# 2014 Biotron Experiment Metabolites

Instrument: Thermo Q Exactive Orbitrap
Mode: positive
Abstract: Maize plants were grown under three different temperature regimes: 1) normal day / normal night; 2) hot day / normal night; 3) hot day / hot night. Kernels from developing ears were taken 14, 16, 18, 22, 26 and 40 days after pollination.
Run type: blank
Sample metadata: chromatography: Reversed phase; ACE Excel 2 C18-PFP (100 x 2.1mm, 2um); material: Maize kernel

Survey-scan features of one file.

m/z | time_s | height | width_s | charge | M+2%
92.0378 | 288 | 6.3e4 | 3 | - | -
133.0644 | 288 | 6.2e4 | 1 | - | -
134.0713 | 294 | 8.8e4 | 1 | - | -
82.0531 | 296 | 7.9e5 | 3 | - | -
134.0713 | 296 | 3.2e5 | 2 | - | -
149.0822 | 296 | 5.6e5 | 3 | 1 | -
161.0824 | 296 | 3.9e5 | 3 | 1 | -
120.0561 | 296 | 3.6e5 | 3 | 1 | 4
93.0453 | 296 | 9.8e4 | 3 | - | -
94.0529 | 297 | 5.3e5 | 3 | - | -
85.0403 | 297 | 2.1e5 | 3 | 1 | -
81.0451 | 297 | 2.0e5 | 3 | - | -
79.0295 | 297 | 8.6e4 | 3 | 1 | -
80.0373 | 297 | 7.2e4 | 3 | - | -
94.0528 | 302 | 1.5e6 | 1 | 1 | -
149.0822 | 302 | 9.0e5 | 1 | 1 | -
81.0456 | 302 | 6.0e5 | 1 | - | -
161.0824 | 302 | 5.8e5 | 1 | 1 | -
85.0403 | 302 | 5.8e5 | 1 | 1 | 2
120.0561 | 302 | 5.4e5 | 1 | 1 | 4
134.0714 | 302 | 3.6e5 | 1 | - | -
93.0452 | 302 | 2.8e5 | 1 | - | -
79.0298 | 302 | 2.2e5 | 1 | 1 | -
80.0377 | 302 | 2.1e5 | 1 | - | -
91.0295 | 302 | 1.2e5 | 1 | 1 | -
92.0377 | 302 | 9.6e4 | 1 | - | -
107.0608 | 302 | 8.8e4 | 1 | - | -
132.0564 | 302 | 8.6e4 | 1 | - | -
134.0716 | 304 | 7.6e4 | 1 | - | -
134.0715 | 308 | 4.6e5 | 1 | - | -
82.0531 | 309 | 1.6e6 | 1 | 1 | -
94.0529 | 309 | 1.2e6 | 1 | 1 | -
149.0823 | 309 | 1.1e6 | 2 | 1 | -
134.0714 | 309 | 1.0e6 | 1 | - | -
161.0825 | 309 | 7.5e5 | 2 | 1 | -
120.0562 | 309 | 7.0e5 | 1 | 1 | 4
81.0456 | 309 | 4.8e5 | 1 | - | -
85.0403 | 309 | 4.8e5 | 1 | 1 | 1
93.0453 | 309 | 2.2e5 | 1 | - | -
79.0296 | 309 | 1.9e5 | 1 | 1 | -
80.0377 | 309 | 1.7e5 | 1 | - | -
91.0296 | 309 | 1.1e5 | 1 | 1 | -
132.0564 | 309 | 1.1e5 | 1 | - | -
107.0609 | 309 | 8.3e4 | 1 | - | -
92.0379 | 309 | 7.6e4 | 1 | - | -
133.0644 | 309 | 7.6e4 | 1 | - | -
176.1052 | 309 | 5.9e4 | 2 | 1 | -
82.0531 | 315 | 1.5e6 | 1 | 1 | -
149.0823 | 315 | 1.1e6 | 1 | 1 | -
94.0529 | 315 | 1.1e6 | 1 | 1 | -
161.0825 | 315 | 7.7e5 | 1 | 1 | -
134.0716 | 315 | 7.2e5 | 1 | - | -
120.0562 | 315 | 6.0e5 | 1 | 1 | 4
81.0455 | 315 | 4.0e5 | 1 | - | -
85.0404 | 315 | 4.0e5 | 1 | 1 | 1
93.0453 | 315 | 2.0e5 | 1 | - | -
79.0296 | 315 | 1.6e5 | 1 | 1 | -
80.0376 | 315 | 1.3e5 | 1 | - | -
132.0565 | 315 | 1.0e5 | 1 | - | -
107.0609 | 315 | 8.7e4 | 1 | - | -
91.0296 | 315 | 8.5e4 | 1 | - | -
92.0378 | 315 | 7.1e4 | 1 | - | -
176.1053 | 315 | 7.0e4 | 1 | - | -
133.0645 | 315 | 6.3e4 | 1 | - | -
94.0529 | 317 | 7.8e5 | 2 | 1 | -
149.0824 | 317 | 7.4e5 | 2 | 1 | -
134.0715 | 317 | 6.5e5 | 1 | - | -
161.0826 | 317 | 5.3e5 | 2 | 1 | -
120.0562 | 317 | 5.3e5 | 2 | 1 | 4
81.0455 | 317 | 2.9e5 | 2 | - | -
93.0453 | 317 | 1.5e5 | 2 | - | -
79.0296 | 317 | 1.3e5 | 2 | 1 | -
80.0377 | 317 | 1.0e5 | 2 | - | -
132.0566 | 317 | 7.2e4 | 2 | - | -
91.0297 | 317 | 7.0e4 | 2 | 1 | -
107.0609 | 317 | 5.7e4 | 2 | - | -
133.0645 | 317 | 5.6e4 | 2 | - | -
92.0377 | 317 | 5.4e4 | 2 | - | -
134.0712 | 320 | 5.6e5 | 1 | - | -
149.0822 | 322 | 1.2e6 | 1 | 1 | -
161.0823 | 322 | 8.4e5 | 1 | 1 | -
81.0456 | 322 | 8.4e5 | 1 | - | -
120.0561 | 322 | 8.0e5 | 1 | 1 | 4
134.0714 | 322 | 7.7e5 | 1 | - | -
85.0402 | 322 | 7.5e5 | 1 | 1 | 1
93.0452 | 322 | 3.6e5 | 1 | - | -
79.0299 | 322 | 3.0e5 | 1 | 1 | -
80.0376 | 322 | 2.9e5 | 1 | - | -
91.0295 | 322 | 1.8e5 | 1 | - | -
92.0377 | 322 | 1.5e5 | 1 | - | -
132.0564 | 322 | 1.3e5 | 1 | - | -
107.0607 | 322 | 1.2e5 | 1 | - | -
133.0643 | 322 | 8.3e4 | 1 | - | -
140.0586 | 322 | 6.2e4 | 1 | 1 | -
176.1051 | 322 | 6.1e4 | 1 | 1 | -
82.0530 | 328 | 1.7e6 | 1 | 1 | -
94.0528 | 328 | 1.1e6 | 1 | 1 | -
149.0823 | 328 | 7.3e5 | 1 | 1 | -
81.0454 | 328 | 5.0e5 | 1 | - | -
161.0824 | 328 | 4.9e5 | 1 | 1 | -
85.0403 | 328 | 4.2e5 | 1 | 1 | -
120.0561 | 328 | 4.0e5 | 1 | 1 | 4
93.0452 | 328 | 1.9e5 | 1 | - | -
134.0714 | 328 | 1.8e5 | 1 | - | -
79.0295 | 328 | 1.7e5 | 1 | 1 | -
80.0376 | 328 | 1.7e5 | 1 | - | -
91.0295 | 328 | 8.5e4 | 1 | 1 | -
92.0375 | 328 | 6.7e4 | 1 | - | -
132.0562 | 328 | 6.5e4 | 1 | - | -
107.0608 | 328 | 6.1e4 | 1 | - | -
81.0454 | 329 | 2.5e5 | 2 | - | -
85.0406 | 329 | 2.2e5 | 2 | - | -
134.0719 | 329 | 1.4e5 | 1 | - | -
93.0456 | 329 | 1.0e5 | 2 | - | -
79.0298 | 329 | 1.0e5 | 2 | - | -
80.0376 | 329 | 8.9e4 | 2 | - | -
134.0715 | 335 | 8.1e5 | 2 | - | -
161.0826 | 335 | 6.5e5 | 2 | 1 | -
120.0562 | 335 | 6.3e5 | 2 | 1 | 4
132.0566 | 335 | 1.1e5 | 2 | - | -
107.0609 | 335 | 8.1e4 | 2 | - | -
133.0644 | 335 | 6.9e4 | 2 | - | -
82.0531 | 336 | 1.7e6 | 2 | 1 | -
94.0529 | 336 | 1.2e6 | 2 | 1 | -
149.0824 | 336 | 9.1e5 | 2 | 1 | -
81.0457 | 336 | 5.3e5 | 2 | - | -
85.0404 | 336 | 4.7e5 | 2 | 1 | 2
93.0454 | 336 | 2.3e5 | 2 | - | -
79.0300 | 336 | 2.0e5 | 2 | 1 | -
80.0379 | 336 | 1.9e5 | 2 | - | -
91.0297 | 336 | 1.1e5 | 2 | 1 | -
92.0378 | 336 | 8.5e4 | 2 | - | -
176.1054 | 336 | 5.4e4 | 2 | 1 | -
82.0530 | 340 | 1.4e6 | 2 | 1 | -
94.0528 | 340 | 9.8e5 | 2 | 1 | -
149.0823 | 340 | 7.1e5 | 3 | 1 | -
161.0824 | 340 | 5.1e5 | 3 | 1 | -
120.0561 | 340 | 5.1e5 | 3 | 1 | 3
134.0715 | 340 | 4.8e5 | 1 | - | -
81.0453 | 340 | 4.0e5 | 2 | - | -
85.0403 | 340 | 3.9e5 | 2 | 1 | 1
93.0453 | 340 | 1.8e5 | 2 | - | -
79.0295 | 340 | 1.6e5 | 2 | 1 | -
80.0375 | 340 | 1.5e5 | 2 | - | -
91.0296 | 340 | 7.9e4 | 2 | 1 | -
132.0563 | 340 | 7.3e4 | 2 | - | -
107.0608 | 340 | 6.2e4 | 2 | - | -
92.0374 | 340 | 5.8e4 | 2 | - | -
134.0713 | 346 | 6.6e5 | 1 | - | -
94.0528 | 346 | 1.7e6 | 1 | 1 | -
149.0822 | 346 | 9.9e5 | 2 | 1 | -
161.0824 | 346 | 6.9e5 | 2 | 1 | -
81.0458 | 346 | 6.9e5 | 1 | - | -
85.0403 | 346 | 6.4e5 | 1 | 1 | 1
120.0561 | 346 | 6.2e5 | 2 | 1 | 4
93.0453 | 346 | 3.1e5 | 1 | - | -
79.0301 | 346 | 2.6e5 | 1 | 1 | -
80.0379 | 346 | 2.5e5 | 1 | - | -
91.0296 | 346 | 1.4e5 | 1 | 1 | -
92.0379 | 346 | 1.1e5 | 1 | - | -
107.0608 | 346 | 9.1e4 | 2 | - | -
132.0564 | 346 | 8.7e4 | 2 | - | -
133.0643 | 346 | 5.8e4 | 2 | - | -
134.0713 | 350 | 9.0e4 | 1 | - | -
149.0822 | 352 | 1.3e6 | 2 | 1 | -
134.0714 | 352 | 1.2e6 | 2 | - | -
81.0457 | 352 | 7.7e5 | 2 | - | -
85.0403 | 352 | 6.7e5 | 2 | 1 | 1
91.0296 | 352 | 1.5e5 | 2 | 1 | -
92.0379 | 352 | 1.2e5 | 2 | - | -
176.1051 | 352 | 8.1e4 | 2 | 1 | -
94.0528 | 353 | 1.8e6 | 2 | 1 | -
161.0824 | 353 | 9.5e5 | 2 | 1 | -
120.0561 | 353 | 8.7e5 | 2 | 1 | 4
93.0453 | 353 | 3.4e5 | 2 | - | -
79.0301 | 353 | 2.7e5 | 2 | 1 | -
80.0379 | 353 | 2.6e5 | 2 | - | -
132.0564 | 353 | 1.4e5 | 2 | - | -
107.0608 | 353 | 1.1e5 | 2 | - | -
133.0644 | 353 | 1.0e5 | 2 | - | -
140.0587 | 353 | 6.5e4 | 2 | 1 | -
134.0714 | 360 | 1.6e6 | 1 | - | -
149.0823 | 360 | 1.5e6 | 2 | 1 | -
161.0824 | 360 | 1.1e6 | 2 | 1 | -
120.0561 | 360 | 1.1e6 | 2 | 1 | 3
81.0457 | 360 | 8.7e5 | 2 | - | -
85.0403 | 360 | 8.1e5 | 2 | 1 | 2
93.0453 | 360 | 4.1e5 | 2 | - | -
79.0300 | 360 | 3.2e5 | 2 | 1 | -
80.0378 | 360 | 3.1e5 | 2 | - | -
91.0296 | 360 | 1.9e5 | 2 | - | -
132.0565 | 360 | 1.6e5 | 2 | - | -
92.0379 | 360 | 1.5e5 | 2 | - | -
107.0608 | 360 | 1.3e5 | 2 | - | -
133.0644 | 360 | 1.2e5 | 1 | - | -
176.1052 | 360 | 8.1e4 | 2 | 1 | -
140.0585 | 360 | 7.2e4 | 2 | 1 | -
95.0611 | 360 | 5.4e4 | 2 | - | -
134.0717 | 364 | 1.0e6 | 1 | - | -
149.0824 | 364 | 9.9e5 | 3 | 1 | -
